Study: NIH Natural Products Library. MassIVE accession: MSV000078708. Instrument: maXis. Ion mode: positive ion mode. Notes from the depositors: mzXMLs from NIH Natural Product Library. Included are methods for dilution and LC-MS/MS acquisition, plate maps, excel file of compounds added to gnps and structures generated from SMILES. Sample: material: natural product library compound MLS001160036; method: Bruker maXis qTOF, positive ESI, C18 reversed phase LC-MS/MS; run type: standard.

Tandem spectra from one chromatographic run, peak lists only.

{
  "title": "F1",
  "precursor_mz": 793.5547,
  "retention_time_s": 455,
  "MZ": [793.558, 278.210, 554.084, 456.856, 503.507, 537.356, 158.969, 310.150, 347.210, 537.397],
  "y": [100, 35, 35, 34, 34, 34, 32, 31, 31, 31]
}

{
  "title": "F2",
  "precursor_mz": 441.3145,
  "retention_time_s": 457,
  "MZ": [441.313, 126.093, 247.047, 179.111, 231.205, 262.223, 311.308, 315.182, 178.092, 373.221],
  "y": [100, 41, 41, 36, 35, 35, 34, 34, 33, 33]
}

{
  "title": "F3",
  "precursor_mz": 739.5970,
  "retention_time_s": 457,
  "MZ": [381.301, 382.301, 385.233, 737.495, 229.203, 366.241, 156.079, 383.305, 381.199, 315.189],
  "y": [100, 39, 28, 16, 10, 10, 9, 8, 8, 8]
}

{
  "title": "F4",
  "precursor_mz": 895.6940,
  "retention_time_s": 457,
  "MZ": [537.394, 538.401, 539.400, 265.967, 216.913, 158.922, 579.743, 231.105, 269.865, 332.817],
  "y": [100, 37, 13, 7, 6, 6, 6, 6, 6, 5]
}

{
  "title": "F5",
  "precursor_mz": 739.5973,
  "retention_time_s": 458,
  "MZ": [381.302, 382.304, 737.493, 158.967, 383.294, 540.401, 226.955, 100.104, 253.137, 526.299],
  "y": [100, 31, 20, 15, 15, 13, 13, 12, 11, 11]
}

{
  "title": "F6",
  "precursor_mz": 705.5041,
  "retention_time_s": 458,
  "MZ": [705.514, 703.517, 226.957, 591.355, 139.074, 128.884, 620.403, 163.114, 349.372, 446.463],
  "y": [100, 44, 22, 22, 19, 17, 16, 15, 15, 15]
}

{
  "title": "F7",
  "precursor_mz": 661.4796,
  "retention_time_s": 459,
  "MZ": [661.483, 276.202, 385.134, 593.380, 529.302, 315.904, 435.231, 616.128, 275.049, 226.949],
  "y": [100, 12, 10, 9, 9, 9, 8, 8, 8, 7]
}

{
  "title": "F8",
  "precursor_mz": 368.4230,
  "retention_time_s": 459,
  "MZ": [368.423, 138.100, 231.287, 123.143, 352.354, 268.265, 250.966, 288.055, 182.902, 366.233],
  "y": [100, 32, 25, 24, 24, 21, 18, 17, 16, 15]
}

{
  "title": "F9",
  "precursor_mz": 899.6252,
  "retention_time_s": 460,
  "MZ": [537.396, 538.395, 539.407, 117.908, 541.415, 158.972, 504.817, 263.853, 732.544, 442.239],
  "y": [100, 61, 33, 16, 16, 16, 16, 15, 15, 14]
}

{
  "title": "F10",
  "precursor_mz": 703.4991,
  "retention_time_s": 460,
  "MZ": [703.506, 591.374, 699.990, 700.495, 156.948, 226.949, 354.427, 461.238, 700.984, 593.396],
  "y": [100, 39, 39, 38, 26, 25, 25, 25, 24, 24]
}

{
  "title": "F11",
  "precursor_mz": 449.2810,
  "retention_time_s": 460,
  "MZ": [449.285, 307.237, 447.279, 128.957, 402.236, 146.077, 294.865, 391.196, 149.076, 418.300],
  "y": [100, 51, 42, 39, 34, 33, 33, 28, 27, 25]
}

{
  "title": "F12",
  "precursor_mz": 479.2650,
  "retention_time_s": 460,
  "MZ": [479.271, 124.039, 146.171, 309.099, 287.063, 395.448, 121.065, 271.181, 303.138, 349.145],
  "y": [100, 21, 20, 20, 18, 17, 17, 16, 16, 15]
}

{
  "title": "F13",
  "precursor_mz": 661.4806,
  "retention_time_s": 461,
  "MZ": [661.483, 299.803, 354.274, 659.479, 659.413, 129.990, 250.257, 366.919, 121.065, 243.953],
  "y": [100, 20, 20, 20, 20, 18, 18, 17, 17, 17]
}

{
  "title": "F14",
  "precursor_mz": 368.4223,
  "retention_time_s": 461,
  "MZ": [368.426, 366.218, 274.059, 213.162, 282.281, 291.195, 324.322, 215.061, 292.212, 205.121],
  "y": [100, 15, 14, 12, 12, 12, 12, 12, 11, 10]
}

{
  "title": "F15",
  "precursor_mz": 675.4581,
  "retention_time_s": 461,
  "MZ": [675.467, 537.383, 601.685, 587.432, 509.479, 595.428, 346.106, 367.182, 217.097, 226.949],
  "y": [100, 30, 24, 22, 22, 21, 21, 20, 20, 20]
}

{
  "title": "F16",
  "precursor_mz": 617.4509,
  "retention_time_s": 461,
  "MZ": [617.458, 133.108, 132.995, 579.324, 170.930, 97.098, 385.384, 225.090, 579.389, 279.157],
  "y": [100, 16, 16, 15, 15, 14, 13, 13, 13, 13]
}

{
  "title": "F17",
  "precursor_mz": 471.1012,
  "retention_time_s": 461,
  "MZ": [172.117, 116.055, 172.140, 191.116, 173.118, 174.108, 468.246, 222.833, 400.191, 401.231],
  "y": [100, 85, 42, 35, 35, 35, 33, 28, 28, 28]
}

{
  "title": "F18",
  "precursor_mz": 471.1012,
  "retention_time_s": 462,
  "MZ": [172.114, 116.053, 308.904, 270.038, 210.088, 284.298, 286.046, 301.135, 184.892, 288.042],
  "y": [100, 86, 58, 56, 54, 53, 50, 48, 44, 43]
}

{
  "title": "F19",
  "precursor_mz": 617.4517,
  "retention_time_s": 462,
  "MZ": [614.361, 564.847, 584.368, 240.951, 144.076, 577.338, 265.962, 372.153, 289.073, 496.539],
  "y": [100, 95, 95, 91, 89, 84, 82, 82, 80, 79]
}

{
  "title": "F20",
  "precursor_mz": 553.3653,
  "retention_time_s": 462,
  "MZ": [550.631, 298.347, 527.968, 313.176, 268.957, 185.086, 132.081, 189.094, 145.991, 551.367],
  "y": [100, 72, 51, 49, 46, 41, 40, 38, 37, 33]
}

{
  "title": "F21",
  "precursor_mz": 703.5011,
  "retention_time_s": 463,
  "MZ": [703.511, 591.381, 227.960, 186.090, 700.463, 628.316, 267.096, 437.239, 367.186, 164.921],
  "y": [100, 82, 71, 57, 54, 48, 45, 45, 44, 42]
}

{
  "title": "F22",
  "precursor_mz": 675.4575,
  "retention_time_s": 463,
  "MZ": [675.461, 606.440, 269.862, 200.859, 243.944, 317.225, 408.914, 185.897, 672.603, 561.347],
  "y": [100, 35, 34, 33, 28, 28, 28, 27, 27, 25]
}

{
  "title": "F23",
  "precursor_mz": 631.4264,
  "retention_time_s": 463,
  "MZ": [631.435, 226.951, 354.866, 200.870, 205.083, 547.830, 177.090, 269.120, 592.644, 252.887],
  "y": [100, 25, 20, 18, 17, 17, 16, 16, 15, 15]
}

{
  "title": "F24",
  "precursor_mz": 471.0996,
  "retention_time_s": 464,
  "MZ": [116.054, 172.117, 284.013, 342.325, 125.123, 185.086, 117.054, 447.852, 286.039, 172.054],
  "y": [100, 90, 40, 38, 35, 33, 33, 33, 32, 31]
}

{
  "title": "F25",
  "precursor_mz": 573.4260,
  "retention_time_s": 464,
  "MZ": [573.430, 453.756, 570.014, 488.403, 241.977, 571.345, 359.240, 571.811, 158.967, 461.851],
  "y": [100, 22, 22, 19, 19, 18, 17, 17, 17, 17]
}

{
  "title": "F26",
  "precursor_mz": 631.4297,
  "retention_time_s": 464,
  "MZ": [226.954, 107.053, 629.124, 266.160, 233.073, 216.075, 251.087, 283.279, 111.054, 433.307],
  "y": [100, 51, 49, 48, 45, 44, 44, 44, 42, 42]
}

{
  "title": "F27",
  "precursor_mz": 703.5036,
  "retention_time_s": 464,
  "MZ": [703.506, 479.257, 226.953, 591.382, 391.232, 285.181, 227.954, 700.508, 236.134, 133.087],
  "y": [100, 27, 26, 23, 22, 22, 20, 20, 19, 18]
}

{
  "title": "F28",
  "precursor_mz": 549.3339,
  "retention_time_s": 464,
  "MZ": [489.320, 225.076, 298.348, 163.152, 179.070, 437.217, 218.078, 488.324, 546.368, 197.075],
  "y": [100, 78, 74, 55, 55, 52, 51, 50, 49, 48]
}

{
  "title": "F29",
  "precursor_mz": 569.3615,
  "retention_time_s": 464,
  "MZ": [567.368, 536.319, 158.969, 567.308, 226.946, 333.264, 538.284, 210.157, 311.315, 177.015],
  "y": [100, 48, 46, 41, 40, 39, 38, 36, 35, 34]
}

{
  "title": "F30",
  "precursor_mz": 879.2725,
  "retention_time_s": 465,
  "MZ": [471.107, 473.104, 172.115, 472.109, 116.054, 474.106, 128.143, 475.102, 173.118],
  "y": [100, 53, 53, 25, 12, 12, 6, 6, 5]
}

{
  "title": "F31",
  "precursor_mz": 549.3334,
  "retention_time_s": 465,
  "MZ": [207.066, 489.319, 225.073, 434.264, 377.172, 142.934, 400.251, 296.322, 175.032, 490.357],
  "y": [100, 72, 60, 50, 47, 44, 39, 39, 36, 35]
}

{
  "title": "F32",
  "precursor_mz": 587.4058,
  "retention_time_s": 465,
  "MZ": [587.411, 585.385, 229.076, 545.358, 584.887, 584.403, 419.021, 584.502, 384.775, 166.122],
  "y": [100, 29, 23, 20, 18, 18, 18, 18, 16, 16]
}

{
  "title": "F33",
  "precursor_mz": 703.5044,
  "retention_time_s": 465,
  "MZ": [226.951, 591.377, 257.928, 316.955, 180.073, 204.847, 243.940, 235.058, 393.881, 481.277],
  "y": [100, 93, 79, 70, 67, 64, 64, 63, 63, 63]
}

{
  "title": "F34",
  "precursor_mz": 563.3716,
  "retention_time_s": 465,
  "MZ": [563.376, 561.394, 530.320, 265.206, 506.383, 130.062, 158.967, 212.123, 451.215, 109.062],
  "y": [100, 59, 23, 22, 22, 21, 20, 20, 20, 19]
}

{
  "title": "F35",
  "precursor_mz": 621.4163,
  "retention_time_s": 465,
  "MZ": [621.416, 129.987, 618.468, 619.893, 346.793, 283.257, 114.092, 392.776, 618.377, 279.160],
  "y": [100, 42, 37, 35, 31, 30, 29, 29, 29, 28]
}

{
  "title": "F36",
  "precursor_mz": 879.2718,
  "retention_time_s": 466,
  "MZ": [471.108, 172.117, 473.104, 116.054, 472.109, 286.036, 474.106, 173.120, 268.026, 128.144],
  "y": [100, 85, 51, 28, 25, 10, 9, 8, 7, 7]
}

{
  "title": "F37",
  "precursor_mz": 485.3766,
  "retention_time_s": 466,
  "MZ": [338.792, 129.987, 195.138, 482.269, 262.168, 310.252, 323.964, 352.983, 229.110, 440.332],
  "y": [100, 89, 89, 89, 85, 81, 81, 81, 74, 68]
}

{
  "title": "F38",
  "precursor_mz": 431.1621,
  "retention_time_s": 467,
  "MZ": [311.300, 312.297, 401.108, 172.109, 312.341, 313.207, 244.081, 429.203, 122.101, 171.144],
  "y": [100, 80, 60, 57, 44, 43, 41, 41, 36, 35]
}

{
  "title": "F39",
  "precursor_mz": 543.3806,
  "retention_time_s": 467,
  "MZ": [541.350, 129.992, 140.142, 151.129, 510.841, 111.119, 247.260, 132.991, 168.096, 432.238],
  "y": [100, 88, 87, 84, 81, 79, 78, 73, 72, 72]
}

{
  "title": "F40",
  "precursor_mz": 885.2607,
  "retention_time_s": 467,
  "MZ": [473.106, 172.116, 475.095, 474.104, 472.106, 471.106, 116.055, 288.035, 173.115, 174.112],
  "y": [100, 85, 58, 39, 27, 22, 17, 16, 13, 12]
}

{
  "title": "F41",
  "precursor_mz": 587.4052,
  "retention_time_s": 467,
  "MZ": [184.886, 158.957, 282.285, 283.276, 111.039, 310.315, 377.200, 255.232, 309.331, 585.432],
  "y": [100, 48, 41, 41, 40, 40, 39, 37, 37, 36]
}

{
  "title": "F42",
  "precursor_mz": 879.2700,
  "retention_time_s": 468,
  "MZ": [471.106, 473.106, 172.117, 472.110, 116.054, 475.102, 268.026, 128.143, 474.106, 286.034],
  "y": [100, 65, 43, 28, 19, 10, 9, 8, 8, 7]
}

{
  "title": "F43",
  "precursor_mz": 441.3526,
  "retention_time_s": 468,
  "MZ": [441.359, 192.083, 256.097, 413.139, 399.257, 250.154, 371.163, 164.975, 313.242, 323.244],
  "y": [100, 17, 16, 16, 16, 16, 16, 14, 14, 12]
}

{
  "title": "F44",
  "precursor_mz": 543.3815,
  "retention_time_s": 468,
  "MZ": [543.381, 541.337, 184.885, 289.141, 541.865, 208.789, 463.795, 526.264, 244.896, 531.060],
  "y": [100, 30, 27, 19, 19, 19, 18, 18, 17, 17]
}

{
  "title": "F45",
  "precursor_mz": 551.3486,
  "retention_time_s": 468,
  "MZ": [298.349, 225.077, 377.219, 138.131, 177.137, 186.902, 325.111, 217.083, 95.085, 208.070],
  "y": [100, 77, 68, 58, 58, 56, 53, 51, 44, 44]
}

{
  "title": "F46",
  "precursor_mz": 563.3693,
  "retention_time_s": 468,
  "MZ": [563.373, 561.401, 226.951, 184.892, 482.387, 199.845, 505.332, 158.962, 158.889, 281.296],
  "y": [100, 65, 49, 44, 34, 33, 33, 32, 31, 31]
}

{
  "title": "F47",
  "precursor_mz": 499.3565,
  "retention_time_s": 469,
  "MZ": [499.363, 184.888, 158.965, 252.877, 226.950, 121.008, 353.274, 417.361, 304.060, 133.089],
  "y": [100, 29, 21, 16, 14, 13, 12, 11, 11, 10]
}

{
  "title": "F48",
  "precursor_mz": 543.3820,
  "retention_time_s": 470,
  "MZ": [541.385, 297.832, 252.883, 223.056, 425.270, 148.964, 346.162, 150.091, 177.002, 305.113],
  "y": [100, 73, 65, 62, 60, 58, 56, 53, 53, 53]
}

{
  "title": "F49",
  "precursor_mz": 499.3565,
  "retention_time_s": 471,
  "MZ": [499.358, 497.345, 273.137, 451.930, 162.939, 413.341, 259.116, 105.075, 156.141, 159.045],
  "y": [100, 72, 53, 50, 50, 46, 45, 44, 44, 44]
}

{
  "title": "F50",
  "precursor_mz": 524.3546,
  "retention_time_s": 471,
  "MZ": [298.344, 412.346, 252.878, 522.593, 173.107, 254.044, 283.269, 383.153, 271.131, 346.784],
  "y": [100, 80, 79, 79, 69, 69, 66, 63, 61, 60]
}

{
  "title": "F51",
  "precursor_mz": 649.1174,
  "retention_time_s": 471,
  "MZ": [647.475, 326.154, 158.974, 155.069, 362.931, 156.017, 305.109, 647.434, 315.105, 647.102],
  "y": [100, 94, 83, 76, 75, 73, 73, 66, 65, 65]
}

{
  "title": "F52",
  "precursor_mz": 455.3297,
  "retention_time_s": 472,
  "MZ": [334.811, 230.996, 338.309, 185.892, 387.176, 453.332, 254.869, 452.909, 277.179, 387.114],
  "y": [100, 95, 95, 90, 90, 83, 80, 80, 78, 78]
}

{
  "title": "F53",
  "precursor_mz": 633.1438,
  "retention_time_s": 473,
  "MZ": [631.450, 226.954, 294.182, 631.403, 368.118, 293.176, 346.803, 308.159, 426.745, 184.075],
  "y": [100, 52, 43, 40, 39, 37, 35, 35, 32, 31]
}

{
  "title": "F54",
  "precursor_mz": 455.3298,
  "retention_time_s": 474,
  "MZ": [371.163, 253.039, 436.328, 184.113, 287.148, 371.248, 351.384, 184.889, 182.894, 387.247],
  "y": [100, 98, 96, 94, 92, 90, 88, 80, 78, 73]
}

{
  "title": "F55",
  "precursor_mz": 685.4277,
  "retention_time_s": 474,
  "MZ": [207.061, 574.437, 597.328, 297.283, 683.451, 284.822, 347.770, 349.131, 259.097, 617.349],
  "y": [100, 95, 90, 88, 85, 82, 80, 78, 75, 75]
}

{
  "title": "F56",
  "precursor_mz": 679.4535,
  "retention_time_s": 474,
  "MZ": [679.460, 677.480, 677.428, 252.892, 265.271, 371.163, 405.172, 481.112, 124.088, 385.803],
  "y": [100, 33, 27, 20, 20, 19, 18, 18, 18, 17]
}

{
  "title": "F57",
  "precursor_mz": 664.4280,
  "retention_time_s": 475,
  "MZ": [664.433, 309.278, 311.300, 226.946, 184.894, 226.967, 661.485, 182.090, 595.326, 136.117],
  "y": [100, 26, 24, 21, 17, 17, 16, 15, 15, 15]
}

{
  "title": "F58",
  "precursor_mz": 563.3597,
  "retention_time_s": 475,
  "MZ": [563.366, 561.400, 151.076, 197.081, 391.215, 560.380, 153.080, 192.042, 451.234, 337.123],
  "y": [100, 94, 79, 58, 36, 30, 30, 29, 29, 24]
}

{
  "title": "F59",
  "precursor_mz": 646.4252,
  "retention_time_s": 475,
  "MZ": [643.417, 642.929, 644.399, 234.155, 643.928, 205.086, 592.387, 302.140, 534.296, 417.357],
  "y": [100, 69, 53, 37, 30, 26, 25, 24, 24, 22]
}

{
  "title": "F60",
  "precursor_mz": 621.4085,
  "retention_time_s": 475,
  "MZ": [619.469, 619.621, 340.363, 173.084, 139.070, 200.157, 320.156, 158.967, 184.881, 242.957],
  "y": [100, 73, 66, 65, 61, 60, 57, 54, 54, 54]
}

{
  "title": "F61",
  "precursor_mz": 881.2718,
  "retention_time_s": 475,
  "MZ": [471.107, 473.104, 172.114, 472.107, 116.054, 226.955, 173.126, 352.822, 744.704, 879.567],
  "y": [100, 41, 35, 23, 21, 20, 16, 14, 13, 13]
}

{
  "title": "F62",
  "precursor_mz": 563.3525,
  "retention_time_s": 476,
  "MZ": [179.072, 151.078, 561.397, 152.078, 503.338, 560.399, 281.300, 181.074, 136.093, 275.072],
  "y": [100, 79, 78, 56, 56, 51, 40, 38, 38, 37]
}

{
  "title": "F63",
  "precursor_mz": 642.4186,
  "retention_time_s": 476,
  "MZ": [642.422, 283.265, 472.258, 640.452, 186.041, 523.614, 161.087, 200.152, 151.112, 205.104],
  "y": [100, 19, 15, 15, 14, 14, 14, 13, 13, 13]
}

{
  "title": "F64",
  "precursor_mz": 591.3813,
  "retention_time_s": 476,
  "MZ": [591.381, 479.264, 589.423, 588.542, 331.208, 554.889, 346.806, 382.849, 252.871, 158.962],
  "y": [100, 72, 53, 34, 29, 27, 27, 27, 26, 25]
}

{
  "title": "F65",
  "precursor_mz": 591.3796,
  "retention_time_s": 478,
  "MZ": [591.384, 589.404, 589.444, 312.105, 480.272, 479.267, 545.354, 536.347, 588.846, 305.161],
  "y": [100, 89, 51, 35, 35, 33, 30, 30, 30, 29]
}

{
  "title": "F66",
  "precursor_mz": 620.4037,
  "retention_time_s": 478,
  "MZ": [620.412, 618.370, 618.445, 617.338, 597.878, 286.901, 499.368, 207.155, 527.099, 617.438],
  "y": [100, 15, 12, 12, 11, 10, 9, 9, 9, 9]
}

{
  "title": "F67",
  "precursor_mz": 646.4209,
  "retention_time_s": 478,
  "MZ": [646.429, 262.147, 415.267, 223.099, 643.421, 188.149, 642.930, 587.409, 644.414, 216.137],
  "y": [100, 46, 43, 39, 39, 38, 33, 33, 32, 31]
}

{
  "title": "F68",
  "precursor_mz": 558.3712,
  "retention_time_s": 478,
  "MZ": [446.254, 558.372, 500.370, 303.155, 501.368, 305.167, 388.264, 336.142, 555.848, 305.196],
  "y": [100, 56, 48, 42, 40, 38, 38, 32, 32, 31]
}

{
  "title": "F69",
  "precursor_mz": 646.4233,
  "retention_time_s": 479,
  "MZ": [646.424, 642.921, 262.141, 474.292, 586.397, 278.150, 280.152, 587.418, 216.138, 284.139],
  "y": [100, 62, 40, 36, 31, 26, 25, 24, 22, 22]
}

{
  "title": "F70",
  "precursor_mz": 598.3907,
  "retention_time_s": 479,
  "MZ": [598.395, 377.915, 365.201, 505.342, 292.783, 184.888, 476.143, 572.668, 557.364, 255.241],
  "y": [100, 10, 10, 10, 9, 9, 8, 8, 8, 8]
}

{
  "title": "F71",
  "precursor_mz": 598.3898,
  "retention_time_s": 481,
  "MZ": [598.394, 252.874, 224.142, 314.042, 391.208, 427.320, 144.078, 386.260, 172.009, 352.840],
  "y": [100, 17, 12, 11, 11, 10, 10, 10, 10, 10]
}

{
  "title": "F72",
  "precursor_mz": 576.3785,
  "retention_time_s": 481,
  "MZ": [573.378, 573.445, 574.398, 133.089, 180.940, 137.096, 569.163, 184.889, 156.082, 282.225],
  "y": [100, 77, 71, 59, 56, 54, 54, 52, 51, 51]
}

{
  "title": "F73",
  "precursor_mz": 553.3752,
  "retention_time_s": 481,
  "MZ": [550.631, 551.622, 551.657, 153.132, 400.136, 183.134, 311.292, 427.732, 391.285, 279.174],
  "y": [100, 91, 64, 48, 36, 35, 35, 35, 33, 33]
}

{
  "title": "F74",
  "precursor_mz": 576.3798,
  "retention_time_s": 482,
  "MZ": [576.383, 573.413, 133.089, 574.402, 574.365, 574.308, 541.346, 290.181, 290.958, 141.984],
  "y": [100, 21, 15, 13, 12, 12, 11, 11, 11, 10]
}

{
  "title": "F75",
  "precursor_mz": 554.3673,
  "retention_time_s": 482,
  "MZ": [554.375, 552.368, 391.285, 551.635, 549.914, 298.358, 476.717, 209.082, 128.919, 464.233],
  "y": [100, 20, 17, 17, 11, 11, 11, 10, 9, 9]
}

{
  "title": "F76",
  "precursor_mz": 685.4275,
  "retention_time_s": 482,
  "MZ": [685.431, 664.072, 683.433, 235.083, 681.770, 283.256, 341.023, 355.066, 139.023, 353.836],
  "y": [100, 33, 32, 30, 30, 29, 28, 27, 26, 26]
}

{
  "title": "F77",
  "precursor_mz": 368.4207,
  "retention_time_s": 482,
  "MZ": [368.426, 114.133, 185.168, 163.995, 310.308, 320.128, 357.800, 141.001, 214.971, 196.985],
  "y": [100, 27, 22, 20, 20, 19, 19, 18, 17, 17]
}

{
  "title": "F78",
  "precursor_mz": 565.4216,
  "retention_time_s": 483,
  "MZ": [563.374, 226.949, 565.425, 372.276, 545.345, 151.078, 305.155, 108.079, 369.218, 491.845],
  "y": [100, 38, 29, 26, 23, 23, 23, 22, 22, 21]
}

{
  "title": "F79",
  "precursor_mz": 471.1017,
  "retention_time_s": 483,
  "MZ": [116.053, 172.117, 173.122, 117.053, 469.326, 118.053, 140.923, 108.081, 453.315, 106.946],
  "y": [100, 64, 34, 22, 17, 15, 15, 15, 14, 14]
}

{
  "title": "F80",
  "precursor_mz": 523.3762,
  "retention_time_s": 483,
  "MZ": [523.382, 437.247, 296.339, 319.120, 252.879, 184.899, 142.958, 369.214, 274.142, 196.134],
  "y": [100, 48, 45, 44, 41, 39, 33, 33, 32, 31]
}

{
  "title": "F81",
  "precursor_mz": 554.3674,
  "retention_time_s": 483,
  "MZ": [554.371, 391.284, 392.283, 551.627, 551.326, 259.116, 292.048, 178.977, 177.121, 536.411],
  "y": [100, 17, 13, 10, 10, 7, 7, 7, 7, 7]
}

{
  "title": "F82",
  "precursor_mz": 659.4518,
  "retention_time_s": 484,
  "MZ": [599.437, 269.153, 659.456, 334.130, 465.336, 600.438, 184.888, 487.301, 353.211, 357.254],
  "y": [100, 97, 89, 76, 66, 59, 52, 50, 39, 38]
}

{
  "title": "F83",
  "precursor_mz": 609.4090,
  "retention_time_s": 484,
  "MZ": [609.407, 252.871, 283.273, 310.315, 356.078, 124.936, 184.886, 606.433, 282.283, 329.258],
  "y": [100, 40, 30, 27, 27, 26, 25, 25, 23, 23]
}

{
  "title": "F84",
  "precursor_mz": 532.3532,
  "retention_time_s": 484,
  "MZ": [532.360, 495.299, 530.362, 419.225, 529.817, 268.969, 283.761, 329.222, 184.899, 529.372],
  "y": [100, 57, 19, 18, 16, 15, 15, 14, 14, 14]
}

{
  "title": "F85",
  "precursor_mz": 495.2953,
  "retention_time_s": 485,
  "MZ": [495.299, 184.881, 158.966, 173.136, 213.878, 441.996, 108.081, 123.105, 397.278, 268.996],
  "y": [100, 6, 6, 5, 5, 5, 5, 5, 5, 5]
}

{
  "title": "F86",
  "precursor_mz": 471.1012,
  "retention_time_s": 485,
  "MZ": [172.118, 116.053, 361.198, 305.128, 129.986, 360.202, 305.165, 362.220, 249.067, 172.182],
  "y": [100, 64, 42, 37, 33, 32, 25, 20, 19, 18]
}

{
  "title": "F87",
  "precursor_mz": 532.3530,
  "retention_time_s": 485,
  "MZ": [532.360, 495.300, 342.299, 157.019, 226.953, 177.116, 249.071, 250.059, 331.184, 529.392],
  "y": [100, 85, 23, 21, 19, 18, 18, 17, 17, 17]
}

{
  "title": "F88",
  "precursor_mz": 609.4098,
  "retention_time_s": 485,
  "MZ": [283.270, 282.281, 199.013, 136.115, 268.275, 267.972, 539.375, 371.163, 257.133, 137.105],
  "y": [100, 97, 66, 63, 62, 61, 60, 59, 57, 54]
}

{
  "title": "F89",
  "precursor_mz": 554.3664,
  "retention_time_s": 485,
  "MZ": [554.370, 552.376, 552.638, 551.632, 413.256, 129.990, 174.141, 163.124, 250.847, 312.292],
  "y": [100, 66, 57, 56, 52, 36, 33, 30, 30, 30]
}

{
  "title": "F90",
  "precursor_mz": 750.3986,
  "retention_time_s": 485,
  "MZ": [709.374, 710.379, 413.267, 711.382, 693.345, 747.561, 712.396, 695.343, 310.953, 440.341],
  "y": [100, 99, 74, 51, 46, 33, 24, 21, 18, 17]
}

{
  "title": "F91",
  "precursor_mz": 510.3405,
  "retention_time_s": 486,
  "MZ": [510.346, 508.301, 478.261, 269.238, 149.029, 507.366, 414.283, 508.595, 139.072, 144.076],
  "y": [100, 47, 37, 37, 36, 35, 34, 34, 33, 33]
}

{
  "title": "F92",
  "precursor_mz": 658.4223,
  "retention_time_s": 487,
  "MZ": [658.428, 246.152, 274.148, 598.407, 228.143, 292.158, 256.133, 599.411, 314.147, 546.310],
  "y": [100, 54, 48, 47, 39, 39, 32, 26, 24, 20]
}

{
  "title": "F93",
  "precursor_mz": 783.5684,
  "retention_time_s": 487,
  "MZ": [413.266, 391.288, 392.289, 414.272, 297.891, 393.301, 781.525, 697.408, 420.804, 739.565],
  "y": [100, 83, 31, 22, 21, 21, 20, 19, 19, 18]
}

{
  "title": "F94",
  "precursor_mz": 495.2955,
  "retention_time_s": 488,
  "MZ": [495.301, 442.144, 109.102, 207.893, 220.868, 323.155, 403.356, 454.334, 493.316, 371.176],
  "y": [100, 44, 40, 40, 40, 40, 39, 39, 39, 37]
}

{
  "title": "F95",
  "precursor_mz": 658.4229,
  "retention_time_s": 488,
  "MZ": [292.152, 310.172, 598.412, 246.156, 426.264, 145.064, 486.281, 184.887, 599.428, 228.137],
  "y": [100, 88, 83, 81, 64, 62, 60, 54, 51, 49]
}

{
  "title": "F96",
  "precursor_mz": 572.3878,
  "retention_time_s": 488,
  "MZ": [572.395, 248.131, 202.124, 512.372, 266.141, 460.269, 400.248, 230.117, 249.128, 461.266],
  "y": [100, 73, 58, 37, 36, 36, 26, 21, 20, 19]
}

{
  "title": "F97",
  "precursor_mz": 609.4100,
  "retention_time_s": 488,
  "MZ": [609.414, 255.230, 283.267, 607.443, 184.896, 310.314, 255.250, 338.866, 135.011, 158.972],
  "y": [100, 29, 24, 24, 22, 21, 19, 18, 17, 17]
}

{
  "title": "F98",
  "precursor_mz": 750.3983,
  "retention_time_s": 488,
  "MZ": [709.385, 711.385, 710.384, 694.342, 712.385, 748.554, 693.359, 695.349, 517.458, 747.497],
  "y": [100, 55, 39, 22, 20, 17, 15, 14, 11, 10]
}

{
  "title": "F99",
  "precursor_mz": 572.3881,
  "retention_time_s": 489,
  "MZ": [572.395, 460.268, 512.376, 400.247, 248.129, 266.140, 288.124, 513.375, 175.111, 230.117],
  "y": [100, 31, 28, 27, 27, 23, 20, 18, 17, 16]
}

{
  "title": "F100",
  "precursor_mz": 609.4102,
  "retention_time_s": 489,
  "MZ": [609.416, 282.292, 606.905, 255.222, 576.385, 213.776, 436.329, 271.125, 252.878, 593.192],
  "y": [100, 25, 22, 20, 18, 17, 17, 17, 16, 16]
}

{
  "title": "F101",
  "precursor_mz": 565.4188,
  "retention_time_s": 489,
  "MZ": [563.375, 565.426, 158.969, 226.955, 307.311, 248.127, 532.850, 266.144, 310.309, 249.154],
  "y": [100, 62, 36, 36, 34, 29, 28, 27, 24, 24]
}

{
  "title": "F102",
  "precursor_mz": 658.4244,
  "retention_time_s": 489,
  "MZ": [658.430, 598.410, 656.455, 173.053, 400.961, 256.156, 130.990, 229.140, 455.849, 185.894],
  "y": [100, 80, 72, 70, 68, 65, 62, 62, 60, 59]
}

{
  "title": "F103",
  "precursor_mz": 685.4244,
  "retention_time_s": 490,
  "MZ": [105.100, 654.613, 428.222, 203.108, 137.119, 221.107, 533.057, 252.967, 298.279, 303.034],
  "y": [100, 89, 88, 84, 78, 75, 75, 73, 73, 73]
}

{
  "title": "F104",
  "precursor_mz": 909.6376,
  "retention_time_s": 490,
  "MZ": [909.650, 523.389, 611.509, 226.952, 631.484, 344.860, 184.884, 362.927, 430.899, 442.139],
  "y": [100, 10, 10, 10, 8, 8, 8, 8, 8, 7]
}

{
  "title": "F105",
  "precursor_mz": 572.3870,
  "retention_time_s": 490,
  "MZ": [572.391, 248.131, 460.269, 512.377, 202.120, 401.251, 266.136, 400.250, 461.268, 288.115],
  "y": [100, 47, 33, 31, 26, 25, 22, 21, 18, 17]
}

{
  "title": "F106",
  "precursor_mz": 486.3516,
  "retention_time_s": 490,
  "MZ": [486.357, 374.234, 375.227, 362.211, 262.109, 254.955, 263.117, 178.182, 240.926, 147.116],
  "y": [100, 84, 30, 17, 17, 16, 14, 13, 13, 13]
}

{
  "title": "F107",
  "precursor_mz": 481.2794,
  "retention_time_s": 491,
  "MZ": [481.285, 125.061, 183.088, 472.143, 278.094, 241.216, 391.960, 195.121, 204.110, 446.291],
  "y": [100, 24, 22, 21, 21, 20, 20, 20, 20, 19]
}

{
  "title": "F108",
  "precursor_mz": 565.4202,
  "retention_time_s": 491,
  "MZ": [563.380, 565.423, 184.890, 562.869, 310.317, 447.246, 563.716, 158.979, 359.002, 178.225],
  "y": [100, 75, 28, 23, 22, 21, 19, 19, 18, 18]
}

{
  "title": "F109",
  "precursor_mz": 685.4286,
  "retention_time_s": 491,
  "MZ": [685.433, 226.952, 683.431, 149.046, 311.287, 536.042, 360.028, 584.382, 353.184, 362.036],
  "y": [100, 20, 16, 13, 13, 13, 12, 12, 11, 11]
}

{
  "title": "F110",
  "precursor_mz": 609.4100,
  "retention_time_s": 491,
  "MZ": [283.262, 252.872, 226.952, 606.880, 606.442, 200.867, 417.198, 378.825, 539.384, 576.396],
  "y": [100, 92, 83, 73, 62, 59, 57, 52, 51, 51]
}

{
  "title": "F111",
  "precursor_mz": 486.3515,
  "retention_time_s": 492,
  "MZ": [486.356, 374.234, 375.238, 262.105, 184.897, 296.803, 155.068, 122.101, 265.051, 348.926],
  "y": [100, 42, 33, 32, 18, 16, 15, 13, 12, 11]
}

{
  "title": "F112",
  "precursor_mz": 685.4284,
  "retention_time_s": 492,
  "MZ": [239.098, 207.041, 683.443, 286.093, 424.778, 189.077, 184.894, 527.474, 505.064, 283.265],
  "y": [100, 89, 83, 82, 82, 75, 73, 73, 72, 70]
}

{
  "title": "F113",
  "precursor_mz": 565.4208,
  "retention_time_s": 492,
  "MZ": [565.427, 563.375, 414.175, 302.044, 107.968, 562.357, 411.163, 532.832, 119.093, 204.771],
  "y": [100, 94, 32, 32, 23, 22, 21, 21, 20, 20]
}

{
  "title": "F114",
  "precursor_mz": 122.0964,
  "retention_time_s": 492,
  "MZ": [106.066, 107.072, 105.858],
  "y": [100, 73, 31]
}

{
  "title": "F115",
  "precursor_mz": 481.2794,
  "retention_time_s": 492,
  "MZ": [107.967, 184.889, 206.864, 148.113, 479.271, 262.114, 442.298, 134.098, 278.101, 171.003],
  "y": [100, 95, 88, 82, 82, 79, 79, 75, 75, 71]
}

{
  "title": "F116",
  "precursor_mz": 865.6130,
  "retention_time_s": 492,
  "MZ": [865.623, 252.878, 451.808, 188.979, 337.870, 245.214, 748.538, 283.263, 218.923, 498.910],
  "y": [100, 17, 16, 15, 14, 14, 13, 12, 12, 12]
}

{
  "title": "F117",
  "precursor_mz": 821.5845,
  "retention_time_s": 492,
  "MZ": [821.594, 249.053, 129.990, 306.255, 720.795, 486.347, 402.241, 243.952, 293.178, 302.127],
  "y": [100, 8, 7, 7, 7, 6, 6, 6, 6, 6]
}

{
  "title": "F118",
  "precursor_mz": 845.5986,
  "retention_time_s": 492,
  "MZ": [673.478, 197.987, 189.092, 843.647, 226.953, 261.151, 561.338, 357.150, 843.608, 371.160],
  "y": [100, 74, 70, 69, 62, 54, 52, 51, 50, 49]
}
